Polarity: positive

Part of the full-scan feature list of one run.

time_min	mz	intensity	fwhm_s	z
0.36	104.106	1.1e6	2	1
0.36	130.048	1.6e5	1	1
0.36	291.129	8.4e4	1	-
0.36	184.316	4.9e4	2	-
0.36	162.110	1.3e6	2	1
0.37	118.085	5.9e5	2	1
0.37	98.983	2.6e5	2	-
0.37	365.105	1.1e5	2	1
0.37	381.078	8.0e4	2	1
0.37	132.075	1.8e6	2	1
0.37	146.115	9.3e4	2	-
0.37	287.242	7.7e4	2	-
0.38	90.053	9.6e4	2	1
0.38	116.068	7.1e4	2	1
0.38	134.115	6.8e4	2	1
0.39	144.101	1.4e6	1	1
0.39	517.264	6.4e4	2	1
0.39	345.212	5.2e4	2	-
0.40	160.131	1.2e5	1	1
0.40	247.041	4.8e4	2	-
0.40	192.157	5.8e4	2	-
0.41	204.123	1.2e6	2	1
0.42	203.049	4.5e4	5	-
0.43	177.956	1.2e5	9	-
0.52	84.958	1.1e6	1	-
0.52	298.042	1.1e5	2	-
0.54	112.048	8.4e4	2	-
0.55	192.157	5.2e4	2	1
0.55	169.034	3.3e5	2	-
0.55	174.989	1.3e5	3	1
0.55	219.014	1.3e5	3	1
0.56	204.120	1.1e6	2	1
0.57	123.053	1.4e6	2	1
0.58	133.028	1.6e5	3	1
0.58	150.054	6.5e4	2	1
0.59	308.089	9.5e5	3	1
0.59	346.037	7.5e4	3	-
0.59	179.046	6.7e4	3	1
0.60	137.044	3.1e6	3	1
0.60	159.025	1.7e5	3	-
0.60	119.033	8.6e4	3	-
0.60	137.315	7.6e4	2	-
0.60	220.995	1.2e5	3	-
0.68	153.039	7.0e5	3	1
0.68	348.067	1.6e5	3	1
0.68	236.989	5.0e4	3	1
0.68	290.132	5.7e4	3	1
0.70	248.146	4.6e4	6	1
0.75	202.177	6.4e5	4	1
0.81	152.053	9.2e4	8	-
0.82	261.054	5.4e4	6	1
0.83	329.027	1.0e5	6	1
0.84	267.056	2.3e5	4	1
0.85	147.041	1.5e5	4	1
0.86	136.073	5.1e5	4	1
0.86	165.052	3.9e5	4	1
0.86	182.078	2.8e5	4	1
0.86	123.042	2.0e5	4	1
0.86	119.046	1.8e5	4	1
0.86	91.051	5.4e4	4	1
0.86	95.045	5.1e4	4	1
0.96	125.983	1.2e5	25	1
0.96	143.994	9.2e4	23	-
0.99	132.100	9.0e4	4	1
0.99	216.050	8.1e4	3	-
1.00	86.094	5.0e4	3	1
1.02	214.917	1.1e6	1	-
1.02	232.926	1.1e5	2	-
1.03	613.158	1.0e5	5	1
1.04	307.084	4.4e5	4	2
1.04	326.057	1.2e5	5	2
1.25	268.107	7.6e4	3	-
1.29	218.142	8.0e4	5	1
1.45	307.045	1.3e5	10	-
1.46	152.058	2.4e5	5	1
1.47	137.047	1.6e6	6	1
1.47	559.151	8.0e5	5	1
1.47	220.999	5.3e4	6	-
1.47	353.041	8.0e4	6	1
1.48	291.070	5.6e5	8	1
1.52	214.917	1.1e6	1	-
1.52	84.958	1.1e6	1	-
1.52	344.875	2.1e5	2	-
1.52	298.041	1.1e5	1	-
1.52	279.093	7.9e4	2	-
1.70	214.089	6.9e4	88	-
1.72	143.998	1.4e5	51	-
1.79	125.987	1.5e5	52	-
1.87	346.035	5.2e4	2	2
1.87	542.069	4.5e4	2	1
1.88	112.051	5.1e4	2	-
1.88	152.057	7.9e4	2	-
1.89	669.106	5.5e4	2	1
1.90	120.084	3.1e6	3	1
1.90	103.057	7.8e5	2	1
1.90	166.089	5.9e5	3	1
1.90	95.050	9.5e4	2	1
1.90	118.066	9.1e4	2	-
1.90	250.041	7.4e4	2	-
1.90	120.337	6.4e4	3	-
